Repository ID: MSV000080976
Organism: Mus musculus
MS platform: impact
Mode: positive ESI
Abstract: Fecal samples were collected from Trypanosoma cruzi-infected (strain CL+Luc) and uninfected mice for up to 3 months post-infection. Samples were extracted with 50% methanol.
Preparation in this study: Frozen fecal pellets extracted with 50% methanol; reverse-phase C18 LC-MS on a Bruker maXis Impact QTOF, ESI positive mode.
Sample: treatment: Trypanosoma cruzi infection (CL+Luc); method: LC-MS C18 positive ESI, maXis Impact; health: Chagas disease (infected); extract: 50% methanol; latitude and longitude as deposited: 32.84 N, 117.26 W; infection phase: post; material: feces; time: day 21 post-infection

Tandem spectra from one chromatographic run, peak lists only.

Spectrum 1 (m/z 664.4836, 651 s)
117.096 | 560 / 175.137 | 652
233.179 | 347 / 380.249 | 518
389.255 | 589 / 409.268 | 551
438.290 | 765 / 438.788 | 439
447.295 | 999 / 467.315 | 688
467.815 | 344 / 496.334 | 489
505.337 | 565 / 525.351 | 349
554.373 | 307 / 563.375 | 516
621.416 | 641 / 662.787 | 282

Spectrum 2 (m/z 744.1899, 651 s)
87.049 | 420 / 99.087 | 455
117.096 | 899 / 157.126 | 695
175.137 | 999 / 233.178 | 561
380.245 | 474 / 389.252 | 612
447.294 | 566 / 505.335 | 758
526.346 | 507 / 563.377 | 574
621.417 | 506 / 679.463 | 468
725.495 | 495 / 737.501 | 507
739.483 | 460 / 740.834 | 503

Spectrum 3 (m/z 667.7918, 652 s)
117.095 | 70 / 175.137 | 47
351.226 | 45 / 380.250 | 64
389.252 | 82 / 409.268 | 100
409.769 | 45 / 438.290 | 106
438.792 | 58 / 447.295 | 119
467.311 | 110 / 467.813 | 48
496.332 | 73 / 505.336 | 99
525.352 | 44 / 563.378 | 67
621.419 | 103 / 667.792 | 999

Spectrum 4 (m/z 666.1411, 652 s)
117.095 | 657 / 175.138 | 624
233.179 | 419 / 371.242 | 341
380.249 | 482 / 380.749 | 315
389.252 | 735 / 409.268 | 717
409.769 | 317 / 438.290 | 672
447.295 | 999 / 467.310 | 631
467.814 | 369 / 496.334 | 465
505.336 | 734 / 525.352 | 468
563.376 | 853 / 621.419 | 835

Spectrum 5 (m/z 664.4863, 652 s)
117.096 | 446 / 175.137 | 375
233.177 | 310 / 313.201 | 298
331.211 | 330 / 380.249 | 435
389.251 | 766 / 409.270 | 599
438.291 | 748 / 447.296 | 999
448.298 | 281 / 467.311 | 595
496.333 | 556 / 505.336 | 709
525.352 | 481 / 554.376 | 301
563.378 | 640 / 621.418 | 753

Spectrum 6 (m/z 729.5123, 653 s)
99.085 | 439 / 115.079 | 441
117.095 | 993 / 157.126 | 674
175.135 | 458 / 233.177 | 447
389.248 | 500 / 417.267 | 484
446.289 | 413 / 447.295 | 602
475.307 | 439 / 505.336 | 606
621.420 | 475 / 679.466 | 501
726.162 | 438 / 726.489 | 431
727.474 | 999 / 727.979 | 548

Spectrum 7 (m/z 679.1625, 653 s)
117.096 | 526 / 175.140 | 349
389.253 | 420 / 402.263 | 545
431.281 | 422 / 433.283 | 470
438.291 | 383 / 447.297 | 544
460.303 | 445 / 467.311 | 334
489.324 | 408 / 491.321 | 413
505.335 | 367 / 563.376 | 408
621.417 | 383 / 665.448 | 351
677.414 | 705 / 677.456 | 999

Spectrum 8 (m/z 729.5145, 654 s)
117.096 | 734 / 157.128 | 475
175.138 | 748 / 233.179 | 421
389.256 | 439 / 409.271 | 432
438.295 | 470 / 446.289 | 498
447.299 | 695 / 475.312 | 388
504.332 | 398 / 505.340 | 591
579.379 | 418 / 679.464 | 534
725.987 | 404 / 726.495 | 679
727.478 | 999 / 727.981 | 626

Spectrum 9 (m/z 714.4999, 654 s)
99.086 | 599 / 117.096 | 999
175.137 | 956 / 233.177 | 531
361.221 | 599 / 389.253 | 529
424.276 | 784 / 447.295 | 784
453.298 | 584 / 467.313 | 534
505.331 | 592 / 563.378 | 711
621.421 | 721 / 679.460 | 594
709.480 | 548 / 711.482 | 604
711.824 | 896 / 712.154 | 491

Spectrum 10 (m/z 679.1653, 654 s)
115.081 | 253 / 117.095 | 266
175.140 | 323 / 375.237 | 284
380.254 | 250 / 409.271 | 293
431.284 | 343 / 438.295 | 316
447.296 | 409 / 460.303 | 265
467.312 | 299 / 489.325 | 272
563.379 | 299 / 607.402 | 347
621.424 | 399 / 665.447 | 415
677.413 | 631 / 677.458 | 999

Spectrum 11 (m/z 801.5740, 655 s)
117.097 | 720 / 175.138 | 660
186.129 | 599 / 380.249 | 579
409.272 | 747 / 438.291 | 771
447.299 | 657 / 467.313 | 999
467.818 | 559 / 496.333 | 962
505.339 | 590 / 525.353 | 823
554.376 | 810 / 563.378 | 586
583.394 | 566 / 679.464 | 691
737.506 | 884 / 795.545 | 718

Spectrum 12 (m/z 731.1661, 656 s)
117.097 | 53 / 175.137 | 42
388.247 | 47 / 389.251 | 43
409.269 | 52 / 417.268 | 55
438.289 | 46 / 446.290 | 60
447.292 | 54 / 467.312 | 38
475.308 | 65 / 504.334 | 40
505.341 | 52 / 533.347 | 40
563.376 | 43 / 621.421 | 54
679.462 | 54 / 731.168 | 999

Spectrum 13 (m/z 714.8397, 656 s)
117.095 | 999 / 175.138 | 748
313.202 | 499 / 380.247 | 470
395.255 | 618 / 424.270 | 698
438.293 | 476 / 447.295 | 966
453.297 | 484 / 467.311 | 528
496.332 | 481 / 505.335 | 700
535.348 | 594 / 563.375 | 484
621.418 | 677 / 651.430 | 577
679.457 | 626 / 709.476 | 567

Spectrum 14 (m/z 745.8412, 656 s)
99.084 | 61 / 117.097 | 72
175.136 | 60 / 380.252 | 65
409.269 | 51 / 410.259 | 71
438.290 | 51 / 439.285 | 66
447.295 | 74 / 468.306 | 65
496.333 | 66 / 497.326 | 72
505.339 | 55 / 563.380 | 53
621.420 | 62 / 679.461 | 67
739.484 | 56 / 745.842 | 999

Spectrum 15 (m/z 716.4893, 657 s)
117.095 | 89 / 175.137 | 60
409.268 | 55 / 419.263 | 61
424.277 | 53 / 438.292 | 56
447.293 | 67 / 453.297 | 90
482.313 | 62 / 505.333 | 70
511.339 | 51 / 679.460 | 50
713.982 | 146 / 714.234 | 181
714.483 | 204 / 714.732 | 116
714.984 | 66 / 716.490 | 999

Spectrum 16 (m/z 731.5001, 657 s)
117.096 | 70 / 175.136 | 54
409.267 | 63 / 417.263 | 66
438.287 | 85 / 438.792 | 47
446.290 | 56 / 447.292 | 86
475.308 | 83 / 496.834 | 57
504.329 | 76 / 505.334 | 67
533.347 | 63 / 563.374 | 59
621.417 | 67 / 679.462 | 62
727.975 | 49 / 731.500 | 999

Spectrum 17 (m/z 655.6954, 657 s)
117.096 | 175 / 157.126 | 163
158.971 | 91 / 175.136 | 101
216.926 | 95 / 226.955 | 90
233.177 | 132 / 417.265 | 93
438.288 | 159 / 447.294 | 108
467.312 | 112 / 496.328 | 103
505.332 | 131 / 525.354 | 136
563.379 | 155 / 591.391 | 90
621.420 | 175 / 655.696 | 999

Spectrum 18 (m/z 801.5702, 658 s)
117.096 | 791 / 175.137 | 791
186.128 | 573 / 380.247 | 519
409.266 | 869 / 438.289 | 774
447.293 | 599 / 467.311 | 977
496.331 | 999 / 496.834 | 536
505.334 | 654 / 525.354 | 635
554.374 | 594 / 563.376 | 675
621.415 | 578 / 679.462 | 580
737.498 | 564 / 795.546 | 678

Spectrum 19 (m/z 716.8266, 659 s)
117.096 | 80 / 389.251 | 70
409.269 | 81 / 424.273 | 95
438.291 | 93 / 447.296 | 97
467.310 | 64 / 505.340 | 68
563.379 | 67 / 651.428 | 67
679.462 | 63 / 709.470 | 62
713.988 | 176 / 714.234 | 237
714.482 | 239 / 714.735 | 155
714.988 | 64 / 716.827 | 999

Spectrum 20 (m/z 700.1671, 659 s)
117.097 | 707 / 157.127 | 383
175.138 | 538 / 226.957 | 613
233.180 | 396 / 389.253 | 368
431.283 | 403 / 438.291 | 473
447.293 | 391 / 467.311 | 340
489.317 | 344 / 496.335 | 327
563.378 | 414 / 679.463 | 399
696.819 | 434 / 697.142 | 475
697.481 | 449 / 698.457 | 999

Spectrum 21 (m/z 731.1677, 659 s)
115.081 | 51 / 117.096 | 61
175.139 | 58 / 226.958 | 51
389.253 | 53 / 417.264 | 56
438.290 | 61 / 446.289 | 51
447.292 | 70 / 496.331 | 55
505.338 | 61 / 562.368 | 52
563.380 | 54 / 695.464 | 50
727.479 | 79 / 727.972 | 79
728.486 | 57 / 731.167 | 999

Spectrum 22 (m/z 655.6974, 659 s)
115.079 | 77 / 117.096 | 126
175.138 | 124 / 216.928 | 62
226.957 | 81 / 380.251 | 77
389.252 | 72 / 409.270 | 99
417.269 | 80 / 438.290 | 86
447.292 | 133 / 467.310 | 82
475.810 | 62 / 496.331 | 80
505.334 | 82 / 525.354 | 62
621.421 | 112 / 655.698 | 999

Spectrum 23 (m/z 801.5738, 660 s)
117.096 | 999 / 175.138 | 656
389.255 | 486 / 409.269 | 626
438.291 | 601 / 447.297 | 544
467.310 | 802 / 467.814 | 500
496.332 | 867 / 505.338 | 543
525.353 | 791 / 525.857 | 461
554.378 | 567 / 563.380 | 596
583.399 | 420 / 621.424 | 541
679.460 | 585 / 795.548 | 688

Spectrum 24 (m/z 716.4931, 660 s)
117.097 | 52 / 175.137 | 46
389.255 | 53 / 419.262 | 42
424.276 | 60 / 447.296 | 51
453.297 | 65 / 477.308 | 45
482.321 | 53 / 496.332 | 41
505.338 | 45 / 679.463 | 40
713.985 | 101 / 714.236 | 159
714.485 | 172 / 714.738 | 99
714.986 | 53 / 716.493 | 999

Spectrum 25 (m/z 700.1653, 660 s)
117.097 | 579 / 175.138 | 380
226.955 | 453 / 380.249 | 361
389.256 | 362 / 409.273 | 473
431.280 | 359 / 447.295 | 535
460.305 | 355 / 467.314 | 819
496.335 | 359 / 505.339 | 466
525.354 | 527 / 549.361 | 355
563.381 | 459 / 621.422 | 557
679.460 | 367 / 698.458 | 999

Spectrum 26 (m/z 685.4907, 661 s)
117.096 | 139 / 175.138 | 139
409.272 | 133 / 438.287 | 145
447.297 | 168 / 505.339 | 155
525.357 | 117 / 563.378 | 151
621.423 | 121 / 667.459 | 167
667.796 | 136 / 679.463 | 170
681.963 | 196 / 682.135 | 511
682.216 | 185 / 682.466 | 999
682.800 | 492 / 683.139 | 305

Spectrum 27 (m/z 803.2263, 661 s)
117.097 | 96 / 175.137 | 81
389.257 | 87 / 409.271 | 96
438.292 | 146 / 447.295 | 119
467.312 | 144 / 467.816 | 90
496.334 | 152 / 496.836 | 94
505.340 | 98 / 525.355 | 129
554.376 | 79 / 583.397 | 79
621.423 | 98 / 737.507 | 108
795.549 | 111 / 803.225 | 999

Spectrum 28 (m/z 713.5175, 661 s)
99.086 | 694 / 117.096 | 807
157.127 | 724 / 175.138 | 704
233.180 | 583 / 395.256 | 559
424.278 | 664 / 438.295 | 672
447.295 | 999 / 453.299 | 609
467.309 | 673 / 477.304 | 761
482.315 | 710 / 496.328 | 586
505.335 | 768 / 651.432 | 562
679.464 | 902 / 709.471 | 772

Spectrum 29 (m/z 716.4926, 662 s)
117.095 | 49 / 380.250 | 42
389.255 | 45 / 395.254 | 45
409.270 | 51 / 424.278 | 44
447.296 | 45 / 453.297 | 45
482.318 | 42 / 505.335 | 45
563.372 | 42 / 679.460 | 46
709.471 | 45 / 713.984 | 114
714.238 | 151 / 714.484 | 218
714.734 | 89 / 716.491 | 999

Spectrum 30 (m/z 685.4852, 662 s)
117.097 | 327 / 175.138 | 227
371.242 | 271 / 380.252 | 264
389.256 | 458 / 438.290 | 296
447.292 | 445 / 467.311 | 395
505.333 | 372 / 563.380 | 334
667.457 | 308 / 667.792 | 225
679.462 | 377 / 682.134 | 481
682.207 | 245 / 682.467 | 999
682.796 | 418 / 683.136 | 282
